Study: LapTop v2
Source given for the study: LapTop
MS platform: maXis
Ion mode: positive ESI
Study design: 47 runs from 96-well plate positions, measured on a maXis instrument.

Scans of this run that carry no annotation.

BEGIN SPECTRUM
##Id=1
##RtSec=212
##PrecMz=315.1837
103.0548/0.12;
105.0700/0.19;
107.0488/1.00;
115.0556/0.12;
117.0728/0.09;
133.0628/0.11;
154.0759/0.08;
165.0685/0.26;
166.0769/0.11;
168.0582/0.09;
169.0682/0.10;
178.0750/0.12;
183.0782/0.08;
190.0799/0.08;
191.0800/0.11;
194.0714/0.09;
209.0980/0.21;
210.0676/0.08;
211.0763/0.15;
219.0810/0.27;
220.0816/0.08;
237.0916/0.18
END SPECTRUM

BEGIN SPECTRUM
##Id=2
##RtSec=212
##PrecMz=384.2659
69.0219/0.08;
133.1027/0.07;
138.0921/0.07;
147.0761/0.07;
150.0939/0.07;
151.0445/0.07;
162.0131/0.07;
163.0450/0.07;
163.1034/0.07;
165.1363/0.07;
166.1017/0.08;
173.1740/0.07;
178.1208/0.19;
181.0499/0.10;
183.1483/0.15;
184.1124/0.09;
205.1316/1.00;
239.0645/0.07;
261.1261/0.07;
277.1388/0.07;
381.2208/0.11;
382.2269/0.13
END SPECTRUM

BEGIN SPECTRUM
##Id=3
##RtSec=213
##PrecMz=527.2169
123.0499/0.04;
125.0600/0.09;
138.0303/0.06;
140.0475/0.05;
153.0552/0.22;
154.0612/0.11;
155.0701/0.07;
181.0497/1.00;
182.0522/0.15;
185.0812/0.15;
325.0926/0.06
END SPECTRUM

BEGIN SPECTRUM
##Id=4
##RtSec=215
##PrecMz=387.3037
178.1208/0.22;
205.1318/1.00;
206.1338/0.14
END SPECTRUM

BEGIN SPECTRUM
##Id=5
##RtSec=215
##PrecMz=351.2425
91.0547/0.41;
95.0754/0.37;
104.0660/0.36;
105.0746/0.58;
117.0706/0.37;
119.0855/0.38;
148.0916/0.37;
165.0649/0.37;
167.1183/0.75;
174.1096/0.41;
184.1153/0.46;
205.1589/0.37;
221.0850/0.37;
234.1462/0.37;
238.1064/0.36;
241.0674/0.37;
265.0160/0.38;
279.1388/0.37;
333.2089/1.00;
334.2180/0.41;
349.1664/0.55;
349.1915/0.50
END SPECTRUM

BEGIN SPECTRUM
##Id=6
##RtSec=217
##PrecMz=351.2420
51.9975/0.29;
116.0657/0.46;
121.0651/0.28;
138.0874/0.29;
144.0579/0.28;
161.0552/0.29;
169.0717/0.30;
171.0348/0.35;
175.0974/0.28;
176.1700/0.29;
199.0132/0.28;
208.1143/0.28;
227.1428/0.43;
235.0977/0.50;
251.1221/0.58;
289.1845/0.38;
293.1668/0.44;
317.1357/0.28;
323.1022/0.32;
333.1974/0.75;
349.1609/1.00;
349.1982/0.50
END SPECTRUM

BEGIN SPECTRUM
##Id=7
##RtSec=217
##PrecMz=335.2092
116.0486/0.64;
120.0513/0.61;
128.0780/0.66;
130.0819/0.55;
145.0597/0.57;
160.0801/0.65;
161.1183/0.66;
163.1095/0.56;
165.0916/0.58;
171.1180/0.57;
173.0667/0.69;
175.7849/0.60;
186.0955/0.53;
190.0278/0.55;
192.9778/0.59;
197.0404/0.70;
199.0760/0.57;
207.0858/0.59;
219.0700/1.00;
223.1148/0.56;
294.2041/0.58;
333.1671/0.94
END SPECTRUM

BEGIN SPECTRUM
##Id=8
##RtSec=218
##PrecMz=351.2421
96.9967/0.39;
123.0820/0.38;
131.0885/0.40;
145.1027/0.46;
159.0811/0.42;
170.0988/0.40;
171.1205/0.45;
173.1293/0.38;
179.0964/0.40;
183.0972/0.41;
193.1241/0.39;
205.1036/0.38;
235.0911/1.00;
251.1168/0.38;
281.1487/0.46;
293.1284/0.41;
315.1343/0.38;
333.1673/0.43;
333.2004/0.81;
338.7610/0.39;
349.1597/0.62;
349.1949/0.55
END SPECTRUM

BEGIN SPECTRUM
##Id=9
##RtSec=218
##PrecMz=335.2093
62.9891/0.58;
95.0074/0.65;
105.0657/0.67;
114.9074/0.77;
115.0524/0.62;
121.0322/0.77;
145.0614/0.63;
155.0826/0.68;
166.0830/0.62;
167.0671/0.68;
175.0368/0.72;
177.0658/0.78;
177.1002/0.67;
184.0474/0.76;
186.0466/0.73;
190.0783/0.64;
209.0591/0.62;
212.0803/0.67;
219.0992/0.72;
270.0832/0.60;
289.1234/0.59;
333.1936/1.00
END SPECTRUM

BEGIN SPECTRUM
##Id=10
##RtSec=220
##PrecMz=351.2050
119.0865/0.22;
127.0044/0.22;
131.0525/0.21;
133.0296/0.21;
151.0756/0.22;
157.9010/0.24;
159.0787/0.27;
166.1239/0.27;
187.0759/0.21;
193.1572/0.22;
203.1638/0.23;
206.0738/0.29;
218.1142/0.21;
221.0787/0.22;
224.1435/0.21;
235.0947/1.00;
236.0972/0.61;
277.1023/0.23;
293.1616/0.30;
333.1960/0.42;
343.2667/0.22;
349.1937/0.89
END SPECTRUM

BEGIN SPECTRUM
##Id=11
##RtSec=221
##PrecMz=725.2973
82.9148/0.72;
117.0683/0.67;
131.0840/0.65;
133.0666/0.78;
151.0748/0.97;
157.1024/1.00;
184.0772/0.65;
225.1321/0.76;
228.1357/0.74;
229.1204/0.68;
235.0989/0.83;
263.1629/0.67;
291.1659/0.61;
309.1663/0.64;
339.1930/0.59;
349.1972/0.78;
351.2121/0.65;
365.1918/0.59;
367.2067/0.75;
369.2223/0.78;
383.1388/0.78;
415.1700/0.59
END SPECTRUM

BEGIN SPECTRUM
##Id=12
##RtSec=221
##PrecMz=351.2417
103.0560/0.22;
108.0263/0.21;
108.0426/0.31;
131.0726/0.20;
135.8647/0.24;
145.0931/0.21;
163.0397/0.22;
177.0930/0.23;
183.0830/0.20;
206.0510/0.23;
207.0570/0.20;
218.0526/0.24;
222.1830/0.21;
270.1420/0.24;
275.1492/0.21;
289.0760/0.20;
296.0110/0.20;
307.1266/0.22;
331.0678/0.21;
333.2041/0.32;
349.1620/0.40;
349.2023/1.00
END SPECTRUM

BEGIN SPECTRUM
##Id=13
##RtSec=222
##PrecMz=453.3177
91.0792/0.13;
118.0428/0.13;
123.0415/0.21;
125.0577/0.18;
135.1078/0.12;
150.0499/0.21;
165.0952/0.17;
183.1043/0.17;
199.0832/0.13;
205.0958/0.19;
207.1357/0.16;
240.1447/0.14;
251.1284/0.12;
259.1789/0.13;
295.1529/0.13;
379.2146/0.15;
393.2305/0.14;
433.2429/0.13;
435.2700/0.25;
436.2717/0.14;
451.1793/0.13;
451.2662/1.00
END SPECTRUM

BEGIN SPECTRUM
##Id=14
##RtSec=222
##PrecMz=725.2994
117.0698/1.00;
143.0839/0.64;
147.0795/0.76;
149.0939/0.63;
159.1191/0.60;
161.1012/0.99;
169.0968/0.92;
221.1271/0.82;
233.1184/0.68;
249.1466/0.78;
267.1551/0.65;
283.8524/0.60;
293.1746/0.93;
305.1520/0.61;
305.1801/0.80;
351.1268/0.64;
352.1368/0.62;
363.1750/0.62;
365.1918/0.67;
385.1521/0.82;
423.2291/0.69;
453.2791/0.66
END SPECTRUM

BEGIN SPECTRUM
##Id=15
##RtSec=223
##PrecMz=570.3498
104.1096/0.16;
123.0444/0.10;
125.0007/0.29;
125.0644/0.10;
134.0949/0.11;
143.0856/0.11;
181.0223/0.10;
184.0742/1.00;
193.0948/0.15;
235.0930/0.15;
237.1525/0.12;
257.0830/0.13;
303.1319/0.13;
305.1325/0.19;
323.1439/0.15;
325.1616/0.16;
337.1184/0.12;
402.2414/0.12;
427.3156/0.11;
495.2674/0.10;
567.3027/0.12;
568.3237/0.17
END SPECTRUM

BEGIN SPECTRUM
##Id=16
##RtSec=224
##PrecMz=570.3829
104.1036/0.28;
120.0388/0.15;
121.0693/0.18;
125.0006/0.32;
137.0558/0.17;
181.0459/0.19;
184.0731/1.00;
185.0740/0.18;
203.0305/0.20;
260.0727/0.19;
267.1660/0.21;
305.1326/0.18;
323.1484/0.18;
325.1415/0.15;
331.1508/0.17;
335.1251/0.17;
337.0946/0.22;
396.2060/0.15;
502.6006/0.16;
552.3264/0.16;
567.3265/0.35;
567.3799/0.16
END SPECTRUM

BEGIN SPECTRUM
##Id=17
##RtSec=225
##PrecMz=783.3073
105.0692/0.65;
107.0519/0.70;
131.0850/0.71;
137.0557/0.67;
137.1052/0.57;
149.0936/0.74;
151.0757/0.65;
159.1177/1.00;
177.0548/0.69;
181.0493/0.89;
183.0614/0.59;
197.1286/0.57;
207.1199/0.59;
237.1533/0.99;
285.1069/0.60;
331.1186/0.77;
341.1220/0.59;
365.0814/0.94;
369.1971/0.59;
435.2788/0.63;
440.1403/0.94;
780.9280/0.60
END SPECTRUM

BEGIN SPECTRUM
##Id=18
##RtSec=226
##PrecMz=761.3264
131.0862/0.05;
140.0467/0.08;
155.0708/0.07;
161.0595/0.05;
167.0693/0.08;
169.0869/0.04;
173.0579/0.06;
175.0758/0.04;
181.0490/1.00;
182.0511/0.14;
199.0612/0.06;
205.0851/0.07;
217.0784/0.04;
221.1186/0.06;
330.1100/0.04;
331.1106/0.06;
343.1045/0.12;
383.1465/0.10;
387.1487/0.05;
757.4686/0.06;
758.9409/0.05;
759.4268/0.04
END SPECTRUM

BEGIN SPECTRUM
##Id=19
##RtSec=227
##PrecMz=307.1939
97.9331/0.15;
103.0519/0.15;
105.0726/0.23;
107.0482/1.00;
116.0678/0.16;
129.0689/0.26;
131.0491/0.77;
132.8727/0.16;
133.0607/0.21;
144.0564/0.25;
147.0843/0.32;
147.1176/0.26;
149.1548/0.16;
156.9803/0.16;
159.0781/0.42;
159.1077/0.15;
167.0844/0.15;
171.0827/0.24;
173.0941/0.26;
187.1112/0.20;
213.1252/0.20;
305.1374/0.34
END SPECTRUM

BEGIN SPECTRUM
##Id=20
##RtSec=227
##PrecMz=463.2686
107.0485/1.00;
119.0512/0.15;
121.0656/0.12;
131.0495/0.39;
133.0636/0.26;
144.0601/0.14;
145.0663/0.25;
147.0792/0.23;
149.0607/0.12;
157.0663/0.25;
158.0703/0.12;
159.0782/0.15;
169.1000/0.10;
171.0817/0.19;
173.0596/0.47;
187.1129/0.12;
189.1286/0.12;
213.1267/0.11;
283.1713/0.11;
319.1691/0.19;
335.1800/0.10;
349.1762/0.17
END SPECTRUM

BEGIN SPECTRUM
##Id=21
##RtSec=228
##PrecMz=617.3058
107.0464/0.30;
107.0849/0.30;
123.0418/0.24;
133.0631/0.27;
145.1044/0.36;
151.0406/0.35;
167.0681/0.32;
169.0665/0.25;
181.0512/0.34;
223.0553/0.25;
249.1425/0.29;
271.1627/0.25;
275.0710/0.35;
281.1607/0.24;
326.0864/0.29;
335.0936/0.74;
337.1003/0.36;
349.1980/0.45;
351.2177/0.33;
407.2222/0.29;
615.2357/1.00;
615.2948/0.32
END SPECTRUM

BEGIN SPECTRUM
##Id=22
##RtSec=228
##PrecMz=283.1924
54.9388/0.06;
105.0709/0.08;
107.0490/1.00;
107.9497/0.05;
108.0508/0.14;
129.0710/0.06;
145.0674/0.08;
147.0806/0.18;
148.0761/0.05;
156.0400/0.06;
165.0739/0.06;
166.0753/0.06;
175.1131/0.05;
177.0662/0.06;
179.0845/0.06;
181.0639/0.05;
189.1351/0.06;
195.0762/0.07;
197.0558/0.10;
206.0739/0.06;
211.0756/0.13;
223.0672/0.08
END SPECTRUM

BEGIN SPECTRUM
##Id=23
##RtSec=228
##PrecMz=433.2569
107.0485/0.57;
130.0705/0.14;
131.0495/1.00;
132.0553/0.15;
133.0654/0.14;
144.0542/0.20;
145.0641/0.22;
147.0795/0.18;
149.0583/0.19;
157.0653/0.25;
159.1153/0.14;
172.0852/0.15;
173.0604/0.22;
173.0959/0.19;
174.0594/0.15;
175.0766/0.13;
179.0678/0.13;
187.1107/0.17;
203.0729/0.15;
262.0908/0.14;
307.1665/0.24;
431.2296/0.28
END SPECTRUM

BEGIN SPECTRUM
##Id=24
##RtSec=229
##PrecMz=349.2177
105.0683/0.33;
119.0887/0.41;
119.8843/0.34;
121.0651/0.32;
146.0745/0.38;
167.0814/0.53;
169.1001/0.35;
173.0995/0.31;
175.0894/0.34;
177.0817/0.44;
181.1749/0.32;
187.0388/0.33;
194.0593/0.31;
203.1243/0.32;
203.1668/0.32;
216.0751/0.32;
242.0622/0.33;
249.1468/0.33;
319.1502/0.32;
332.2159/0.34;
347.1776/1.00;
347.3315/0.37
END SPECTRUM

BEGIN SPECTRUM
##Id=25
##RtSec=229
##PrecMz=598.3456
107.0515/0.11;
124.9997/0.10;
125.0929/0.04;
137.0609/0.05;
151.0777/0.05;
167.0712/0.07;
174.0585/0.04;
179.0657/0.04;
184.0735/1.00;
185.0756/0.12;
189.1224/0.05;
191.0707/0.04;
199.0552/0.04;
215.0678/0.04;
297.1303/0.05;
325.2065/0.04;
340.1350/0.04;
349.1789/0.04;
537.3305/0.05;
595.3445/0.09;
596.3503/0.09;
598.3439/0.06
END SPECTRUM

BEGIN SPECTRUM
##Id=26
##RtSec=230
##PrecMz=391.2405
106.0777/0.29;
108.0614/0.30;
109.0952/0.29;
119.0909/0.31;
123.0842/0.31;
125.0949/0.36;
128.0352/0.31;
128.0616/0.45;
141.0710/0.30;
167.0714/0.45;
181.0482/0.37;
185.1499/0.29;
193.1032/0.34;
205.1320/0.37;
213.1113/0.76;
214.1211/0.30;
218.0808/0.35;
251.1223/0.88;
373.2011/0.37;
374.2773/0.29;
389.1922/0.38;
389.2497/1.00
END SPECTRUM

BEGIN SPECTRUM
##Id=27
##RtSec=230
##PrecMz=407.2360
137.0611/0.27;
147.1050/0.19;
150.0914/0.28;
162.8418/0.16;
163.0767/0.19;
168.0725/0.26;
195.1356/0.18;
211.0687/0.17;
233.1166/0.35;
234.1124/0.15;
247.8604/0.17;
251.1253/1.00;
252.1156/0.16;
293.1345/0.35;
306.1134/0.17;
309.1639/0.23;
343.1858/0.15;
344.1701/0.17;
387.1892/0.21;
389.1920/0.18;
405.1898/0.28;
405.2296/0.18
END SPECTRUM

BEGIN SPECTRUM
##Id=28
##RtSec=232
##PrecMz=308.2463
94.0642/0.17;
109.0786/0.14;
122.0597/1.00;
123.0663/0.44;
136.0755/0.82;
137.0817/0.20;
138.0850/0.23;
142.0766/0.13;
148.0756/0.14;
150.0902/0.19;
162.0919/0.16;
178.1245/0.15;
179.1300/0.43;
180.1300/0.14;
190.1239/0.23;
192.1358/0.55;
193.1445/0.13;
206.1494/0.14;
262.2157/0.47;
263.2187/0.21;
290.2106/0.99;
291.2142/0.27
END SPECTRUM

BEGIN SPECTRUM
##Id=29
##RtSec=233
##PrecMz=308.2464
94.0633/0.22;
105.0668/0.14;
109.1034/0.09;
122.0599/1.00;
123.0665/0.23;
128.0603/0.12;
134.0627/0.12;
135.0697/0.13;
136.0749/0.80;
137.0823/0.25;
148.0756/0.09;
149.1004/0.12;
150.0884/0.19;
164.1135/0.11;
169.0870/0.11;
179.1296/0.37;
189.0584/0.10;
192.1377/0.44;
206.1516/0.11;
262.2157/0.18;
290.2125/0.91;
291.2125/0.32
END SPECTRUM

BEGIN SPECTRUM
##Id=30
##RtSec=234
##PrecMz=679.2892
107.0835/0.66;
119.0854/0.65;
121.0650/0.59;
136.0872/0.89;
139.0375/0.55;
147.1193/0.56;
171.1170/0.56;
184.0756/0.58;
209.1164/0.69;
221.0815/0.58;
227.1433/0.56;
289.1807/0.56;
335.1775/0.97;
337.1613/0.56;
337.2018/0.82;
349.2012/0.72;
351.2162/1.00;
365.1926/0.88;
367.2021/0.82;
375.1878/0.55;
383.0959/0.62;
677.3665/0.77
END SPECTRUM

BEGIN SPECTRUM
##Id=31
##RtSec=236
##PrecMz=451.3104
137.0167/0.12;
138.0872/0.12;
166.1281/0.14;
175.0855/0.12;
195.1049/0.16;
197.0569/0.14;
199.1476/0.16;
223.1324/0.13;
241.0977/0.13;
249.1125/0.14;
251.1274/0.19;
290.1419/0.12;
293.1031/0.19;
311.1673/0.12;
317.1353/0.17;
335.1771/0.18;
393.2131/0.16;
433.2442/0.15;
441.8240/0.14;
449.2027/0.19;
449.2486/1.00;
451.3101/0.24
END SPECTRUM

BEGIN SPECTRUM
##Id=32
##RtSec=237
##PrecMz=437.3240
107.0868/0.15;
115.0516/0.17;
123.0931/0.14;
131.0453/0.14;
149.0603/0.26;
152.1865/0.20;
161.0968/0.23;
168.1035/0.14;
175.0605/0.15;
179.0906/0.15;
181.0477/0.16;
192.1802/0.15;
241.1505/0.16;
257.0195/0.16;
261.1517/0.16;
295.1646/0.19;
376.2318/0.22;
377.2302/0.34;
417.2299/0.18;
419.2784/0.21;
435.1916/0.16;
435.2375/1.00
END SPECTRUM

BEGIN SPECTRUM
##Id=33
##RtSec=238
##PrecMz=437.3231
105.0683/0.33;
143.0857/0.23;
149.0579/0.23;
151.0822/0.23;
172.1052/0.20;
173.9939/0.21;
180.1432/0.20;
207.1028/0.29;
217.0877/0.20;
233.1550/0.23;
235.0983/0.28;
271.9820/0.23;
281.0954/0.22;
298.1224/0.26;
319.1616/0.32;
321.1498/0.21;
356.0690/0.23;
380.1365/0.24;
417.2390/0.24;
419.2754/0.20;
421.2436/0.21;
435.2336/1.00
END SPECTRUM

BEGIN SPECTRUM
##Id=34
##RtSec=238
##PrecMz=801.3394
107.0472/0.78;
111.0815/0.80;
131.0872/0.71;
137.0564/0.77;
141.0679/0.67;
159.0865/0.71;
163.0703/0.71;
165.0964/0.73;
177.0896/0.97;
181.0520/0.71;
183.1161/0.91;
184.0752/0.74;
191.1055/0.69;
193.1232/0.68;
195.1036/1.00;
201.1307/0.92;
237.1568/0.71;
369.1808/0.81;
381.1940/0.67;
403.2086/0.68;
412.2637/0.87;
450.2743/0.67
END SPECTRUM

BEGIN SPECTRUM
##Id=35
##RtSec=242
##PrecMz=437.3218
92.0592/0.10;
96.0530/0.11;
110.0881/0.09;
122.0340/0.09;
125.0199/0.09;
150.0694/0.10;
159.1152/0.09;
163.0371/0.09;
167.1121/0.09;
177.0789/0.11;
184.0690/0.09;
209.0532/0.09;
233.1102/0.09;
236.0788/0.09;
265.1557/0.11;
329.1276/0.10;
417.2457/0.16;
419.2324/0.13;
419.2726/0.16;
420.2743/0.09;
434.2641/0.13;
435.2334/1.00
END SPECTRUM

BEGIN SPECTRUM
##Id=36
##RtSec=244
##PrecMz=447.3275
116.0592/0.55;
125.0612/0.97;
139.9041/0.62;
159.0424/0.62;
163.0868/0.55;
163.1158/0.64;
183.1044/0.55;
188.0672/0.57;
191.1119/0.58;
199.1448/0.56;
245.0840/0.62;
250.2516/0.60;
251.1537/1.00;
266.1464/0.60;
267.1660/0.70;
333.1606/0.79;
335.1799/0.69;
405.2285/0.77;
431.2072/0.60;
431.2373/0.91;
433.2568/0.81;
445.2602/0.61
END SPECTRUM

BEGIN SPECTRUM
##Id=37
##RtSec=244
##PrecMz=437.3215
105.0703/0.12;
111.0772/0.16;
119.0861/0.12;
126.0782/0.13;
137.0597/0.17;
138.0872/0.11;
148.0228/0.13;
172.0164/0.12;
178.0540/0.11;
187.1112/0.17;
208.1112/0.13;
258.1426/0.14;
273.2130/0.14;
303.0857/0.12;
351.1734/0.20;
407.2502/0.13;
417.2178/0.20;
417.2613/0.19;
419.2777/0.17;
435.2699/1.00;
435.3201/0.21;
435.3300/0.22
END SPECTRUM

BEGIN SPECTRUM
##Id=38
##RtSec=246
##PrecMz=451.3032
137.0674/0.17;
161.0527/0.14;
165.0936/0.10;
250.1480/0.10;
251.1602/0.13;
333.1373/0.11;
335.1818/1.00;
336.1867/0.19;
337.1965/0.17;
349.2037/0.10;
351.2152/0.10;
357.2182/0.14;
367.1712/0.10;
375.2229/0.11;
377.1968/0.22;
391.2487/0.11;
393.2230/0.26;
394.2348/0.15;
431.2384/0.15;
433.2528/0.30;
433.3055/0.11;
449.2432/0.26
END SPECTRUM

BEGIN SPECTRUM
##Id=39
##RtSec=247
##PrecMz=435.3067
109.0683/0.38;
117.0468/0.33;
122.0781/0.34;
161.0616/0.36;
163.0444/0.35;
170.1169/0.35;
179.0719/0.50;
184.1393/0.45;
222.1031/0.35;
249.0704/0.34;
251.1222/0.50;
279.0953/0.33;
335.1786/0.78;
363.2191/0.42;
377.2322/1.00;
378.2388/0.44;
417.2610/0.87;
418.2567/0.37;
419.2395/0.45;
432.2624/0.39;
433.2213/0.77;
433.2572/0.60
END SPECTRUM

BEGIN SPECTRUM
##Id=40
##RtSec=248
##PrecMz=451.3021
105.0715/0.29;
107.0816/0.20;
165.1072/0.38;
167.1046/0.23;
169.1244/0.19;
172.9411/0.20;
191.0978/0.26;
230.9981/0.20;
251.1263/0.41;
265.1019/0.19;
291.1530/0.29;
308.2220/0.22;
309.1641/0.49;
335.1821/1.00;
336.1855/0.29;
377.1876/0.19;
393.2220/0.20;
431.2321/0.27;
432.2370/0.20;
433.2541/0.65;
434.2572/0.21;
449.2556/0.66
END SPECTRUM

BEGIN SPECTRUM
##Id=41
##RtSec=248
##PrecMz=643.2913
107.0516/0.16;
149.0603/0.15;
167.0701/1.00;
167.1020/0.13;
173.1373/0.13;
181.0478/0.59;
191.0709/0.75;
193.0533/0.13;
205.0532/0.13;
205.0842/0.22;
207.0746/0.19;
219.1376/0.16;
226.0765/0.12;
233.0809/0.16;
267.0995/0.13;
305.1787/0.15;
309.1140/0.14;
319.1302/0.14;
349.2040/0.14;
387.1489/0.12;
417.1583/0.29;
451.2666/0.13
END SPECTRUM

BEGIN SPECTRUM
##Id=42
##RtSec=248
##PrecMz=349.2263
115.0546/0.62;
119.0852/0.70;
137.0262/0.72;
137.0658/0.67;
150.1085/0.79;
156.0947/0.59;
158.0333/0.59;
161.1006/0.70;
166.0728/0.62;
175.0763/0.62;
181.0519/0.68;
183.1180/0.71;
193.1063/0.75;
204.9792/0.66;
221.1114/0.64;
246.1104/0.62;
295.0950/0.63;
303.1564/0.70;
331.1883/0.62;
332.1435/0.61;
333.2075/1.00;
347.1856/0.97
END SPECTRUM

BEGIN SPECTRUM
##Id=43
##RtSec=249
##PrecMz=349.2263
96.9968/0.60;
103.0500/1.00;
105.0695/0.75;
107.0881/0.69;
118.0602/0.55;
127.0112/0.63;
129.0678/0.54;
136.0874/0.76;
146.0649/0.63;
147.0423/0.60;
147.0857/0.60;
149.0927/0.78;
167.0686/0.55;
169.1001/0.55;
172.1131/0.69;
184.1124/0.57;
195.1385/0.55;
199.0048/0.68;
207.1401/0.63;
218.1908/0.57;
231.1825/0.55;
286.1927/0.57
END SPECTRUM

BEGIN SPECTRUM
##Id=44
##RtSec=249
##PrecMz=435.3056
119.0882/0.62;
135.0824/0.40;
136.0502/0.39;
139.0283/0.41;
162.1346/0.39;
163.1160/0.52;
187.0880/0.38;
191.0791/0.37;
192.0838/0.40;
206.0768/0.69;
247.1337/0.42;
251.1260/0.72;
319.1479/0.58;
334.1652/0.41;
335.1826/0.97;
336.1691/0.60;
377.1868/0.53;
417.2619/0.95;
419.2371/0.64;
433.1804/0.57;
433.2216/0.48;
433.2561/1.00
END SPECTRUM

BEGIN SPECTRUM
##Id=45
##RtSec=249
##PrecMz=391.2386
104.0517/0.46;
107.0878/0.38;
111.0438/0.37;
121.0668/0.36;
132.0672/0.39;
145.1076/0.38;
147.0809/0.41;
149.0247/0.36;
150.0281/0.36;
163.0449/0.40;
177.1320/0.40;
177.1558/0.36;
194.9996/0.37;
196.1259/0.37;
210.9323/0.40;
250.1480/0.38;
257.0896/0.37;
304.0781/0.38;
328.2194/0.36;
333.1591/0.40;
348.2216/0.36;
373.1993/1.00
END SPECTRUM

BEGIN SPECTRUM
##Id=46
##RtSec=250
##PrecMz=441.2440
76.1108/0.33;
91.1058/0.34;
108.0860/0.30;
116.0614/0.31;
117.0618/0.29;
163.0549/0.30;
163.0778/0.43;
169.1026/0.31;
197.0750/0.40;
206.9568/0.30;
211.0930/0.51;
212.1150/0.30;
219.0462/0.33;
245.1418/0.85;
253.1001/1.00;
261.1090/0.84;
262.1135/0.50;
267.1189/0.70;
268.1212/0.48;
302.0458/0.30;
367.1635/0.31;
400.2619/0.39
END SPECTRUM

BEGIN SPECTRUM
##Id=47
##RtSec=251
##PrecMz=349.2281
109.0682/0.55;
115.0545/0.45;
117.0683/0.92;
120.0977/0.48;
120.8923/0.50;
128.0644/0.49;
135.0870/0.53;
149.0990/0.50;
157.0999/0.45;
159.1136/0.46;
169.8741/0.51;
176.1144/0.45;
189.0531/0.44;
195.0856/0.44;
207.1915/0.46;
209.1108/0.49;
221.1172/0.52;
249.1079/0.49;
251.1619/0.53;
333.2009/1.00;
346.2427/0.52;
347.1757/0.66
END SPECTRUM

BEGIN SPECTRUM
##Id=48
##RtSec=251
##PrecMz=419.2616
103.0520/0.24;
125.0956/0.31;
133.0724/0.25;
139.0897/0.26;
151.0382/0.35;
153.0537/0.29;
153.0930/0.28;
157.0876/0.62;
167.0677/0.38;
171.1015/0.62;
181.0487/0.38;
194.1562/0.27;
213.1125/1.00;
227.1291/0.38;
231.1215/0.86;
245.1389/0.62;
246.1415/0.26;
286.1302/0.32;
319.1503/0.31;
361.2143/0.27;
403.2552/0.29;
417.2250/0.35
END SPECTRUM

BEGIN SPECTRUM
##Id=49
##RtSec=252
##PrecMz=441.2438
97.1044/0.23;
117.0833/0.19;
118.0752/0.19;
123.0797/0.19;
130.0750/0.19;
148.0484/0.27;
160.0547/0.23;
167.1068/0.21;
171.0866/0.19;
191.1064/0.21;
193.0881/0.20;
196.7834/0.20;
202.0825/0.21;
253.1021/0.31;
261.1092/1.00;
267.1309/0.29;
268.2039/0.20;
292.0691/0.20;
317.1672/0.20;
335.1762/0.21;
438.2159/0.24;
439.2239/0.19
END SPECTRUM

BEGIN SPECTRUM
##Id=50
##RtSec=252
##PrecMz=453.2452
122.0692/0.11;
125.0961/0.16;
159.0801/0.11;
163.1133/0.15;
205.0882/0.15;
209.0792/0.23;
210.0723/0.16;
235.0991/0.14;
251.1236/0.22;
252.1552/0.16;
265.1046/0.19;
279.1559/0.13;
296.1477/0.15;
309.1739/0.22;
335.1882/0.15;
336.1876/0.12;
404.0938/0.11;
433.2508/0.47;
434.2432/0.13;
450.2407/0.18;
451.1936/0.13;
451.2661/1.00
END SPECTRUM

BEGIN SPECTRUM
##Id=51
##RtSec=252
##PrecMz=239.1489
60.9261/0.08;
103.0539/0.09;
105.0327/1.00;
105.0601/0.06;
106.0346/0.06;
106.8984/0.09;
107.0486/0.05;
107.0804/0.13;
111.9798/0.06;
120.9644/0.07;
123.0400/0.09;
135.0430/0.07;
136.0724/0.05;
142.0836/0.07;
157.9234/0.06;
163.0759/0.20;
163.1071/0.07;
164.0747/0.07;
183.0049/0.04;
194.0730/0.05;
211.0563/0.07;
219.1079/0.09
END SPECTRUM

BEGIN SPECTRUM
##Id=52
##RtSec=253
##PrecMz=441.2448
105.0703/0.44;
107.0881/0.24;
109.0993/0.38;
119.0821/0.22;
147.1228/0.23;
150.0596/0.22;
163.0422/0.22;
173.1375/0.23;
199.0732/0.22;
205.0484/0.22;
207.0684/0.29;
227.1216/0.23;
228.1761/0.24;
230.0982/0.26;
231.0853/0.23;
253.1078/0.27;
261.1118/1.00;
262.1051/0.37;
262.1454/0.29;
283.0758/0.23;
423.2377/0.28;
427.3232/0.23
END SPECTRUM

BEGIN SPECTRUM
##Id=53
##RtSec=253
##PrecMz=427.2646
61.0783/0.36;
107.0879/0.52;
111.0422/0.30;
119.0951/0.33;
123.0496/0.38;
123.0809/0.51;
133.0515/0.32;
151.0371/0.42;
151.0772/0.35;
159.1152/0.43;
171.1009/0.37;
183.0802/0.31;
183.0991/0.56;
211.0941/1.00;
217.1396/0.42;
227.1318/0.65;
239.1242/0.80;
245.1387/0.36;
267.1141/0.41;
315.2295/0.34;
393.2312/0.32;
425.2498/0.41
END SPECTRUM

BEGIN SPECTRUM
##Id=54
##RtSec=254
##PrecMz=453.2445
105.0316/0.14;
121.0505/0.15;
125.1000/0.14;
147.0519/0.18;
149.1355/0.14;
177.0896/0.20;
179.1437/0.15;
181.1000/0.14;
191.1670/0.15;
209.0771/0.29;
211.0939/0.16;
215.0357/0.16;
221.1172/0.14;
225.0626/0.16;
235.0923/0.29;
247.1690/0.14;
249.1437/0.24;
302.2532/0.14;
433.2487/0.17;
434.2741/0.17;
450.2440/0.15;
451.2660/1.00
END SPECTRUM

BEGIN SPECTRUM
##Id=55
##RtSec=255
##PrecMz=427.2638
78.1014/0.46;
105.0703/1.00;
107.0836/0.65;
123.0467/0.50;
135.0800/0.51;
147.1122/0.42;
149.0942/0.80;
153.0758/0.45;
169.0840/0.46;
171.0959/0.50;
174.0699/0.46;
176.0432/0.45;
181.0438/0.45;
211.0936/0.64;
228.0966/0.45;
255.8379/0.54;
267.1144/0.82;
269.0971/0.48;
294.2278/0.43;
329.1746/0.52;
371.6926/0.50;
425.2641/0.69
END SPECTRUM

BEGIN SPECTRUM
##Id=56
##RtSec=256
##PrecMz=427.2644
59.0848/0.37;
120.0911/0.38;
121.0956/0.48;
126.0359/0.37;
133.0997/0.37;
133.9752/0.36;
137.0633/0.39;
137.9004/0.42;
166.0445/0.35;
168.0698/0.35;
175.9640/0.35;
177.0506/0.49;
185.0470/0.35;
197.0151/0.50;
217.1445/0.49;
223.0819/0.36;
223.1354/0.49;
224.0215/0.35;
231.1114/0.40;
267.1281/0.37;
425.2243/0.69;
425.2544/1.00
END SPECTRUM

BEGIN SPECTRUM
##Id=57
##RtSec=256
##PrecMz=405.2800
97.0999/0.34;
98.1064/0.13;
105.0747/0.11;
107.0858/0.15;
117.0745/0.17;
125.0984/0.29;
135.0777/0.13;
140.0383/0.10;
153.0898/0.14;
171.1023/1.00;
199.1297/0.16;
217.1442/0.58;
217.1832/0.11;
218.1479/0.14;
227.1259/0.42;
229.1420/0.15;
239.0734/0.11;
245.1401/0.83;
246.1360/0.14;
261.1052/0.14;
345.2048/0.11;
387.2389/0.14
END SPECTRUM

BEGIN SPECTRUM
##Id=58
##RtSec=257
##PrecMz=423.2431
91.0602/0.27;
108.0405/0.46;
108.0798/0.25;
121.0847/0.25;
135.0777/0.26;
143.1094/0.23;
148.1075/0.24;
154.0985/0.25;
164.0212/0.25;
165.0185/0.38;
175.1111/0.40;
179.0984/0.25;
220.1217/0.27;
249.1389/0.34;
274.8491/0.24;
310.0748/0.24;
351.1852/0.31;
352.1922/0.36;
355.1350/0.28;
420.2365/0.36;
421.1987/0.37;
421.2556/1.00
END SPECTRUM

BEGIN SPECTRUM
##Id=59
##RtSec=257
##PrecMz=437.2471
96.0764/0.14;
106.0397/0.14;
121.0650/0.13;
131.0828/0.18;
133.0997/0.21;
134.0992/0.12;
145.0620/0.17;
153.0660/0.12;
153.0943/0.12;
165.0517/0.13;
174.0961/0.13;
185.0713/0.13;
193.0798/0.14;
250.2170/0.14;
370.4590/0.12;
377.2270/0.14;
416.2484/0.14;
417.2496/0.14;
419.2537/0.18;
434.2625/0.14;
435.2684/1.00;
435.3210/0.13
END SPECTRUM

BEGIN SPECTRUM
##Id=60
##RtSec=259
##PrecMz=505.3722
136.1196/0.34;
137.0585/0.44;
145.1025/0.45;
167.0766/0.61;
181.0783/0.34;
187.1111/0.39;
201.0575/0.34;
223.1619/0.36;
249.0987/0.58;
251.1306/0.71;
265.1006/0.39;
265.1407/0.34;
267.1549/1.00;
283.1300/0.35;
289.1689/0.51;
293.1324/0.35;
337.1411/0.34;
389.1837/0.41;
433.2593/0.54;
435.2732/0.34;
490.2524/0.35;
503.2907/0.87
END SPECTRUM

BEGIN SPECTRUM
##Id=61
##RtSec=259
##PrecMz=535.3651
70.0831/0.19;
105.0682/0.35;
109.0645/0.27;
203.0984/0.23;
221.1151/0.20;
223.0966/0.22;
235.1292/0.20;
251.1132/0.22;
265.1404/0.20;
267.1546/0.24;
276.1922/0.25;
307.1678/0.23;
309.1687/0.36;
379.2134/0.22;
420.2303/0.21;
421.2516/0.28;
477.2839/0.21;
518.3164/0.22;
519.2827/0.22;
519.3271/0.19;
533.2707/0.66;
533.3063/1.00
END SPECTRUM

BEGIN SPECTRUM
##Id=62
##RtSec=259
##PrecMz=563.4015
125.0566/0.65;
125.0947/0.53;
144.0889/0.45;
171.1020/0.55;
249.1355/0.59;
267.1506/0.74;
277.1746/0.53;
289.1555/0.48;
293.1733/0.45;
307.1876/0.60;
321.1690/0.45;
325.1924/0.85;
335.0918/0.59;
363.2170/0.63;
365.1273/0.46;
391.2459/0.51;
421.2516/0.59;
447.2565/0.85;
463.2398/0.54;
491.3053/0.47;
561.2915/0.86;
561.3373/1.00
END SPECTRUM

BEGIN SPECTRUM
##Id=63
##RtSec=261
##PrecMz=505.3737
47.9082/0.33;
111.0834/0.33;
149.8914/0.35;
157.1097/0.33;
165.0516/0.51;
173.0982/0.33;
181.0542/0.39;
181.1238/0.35;
207.0968/0.37;
251.1278/0.44;
267.1655/0.41;
275.1324/0.34;
305.1344/0.34;
315.1903/0.38;
321.2063/0.39;
326.1829/0.35;
333.1685/0.58;
392.2101/0.51;
479.3154/0.35;
488.3031/0.37;
489.2666/0.40;
503.2902/1.00
END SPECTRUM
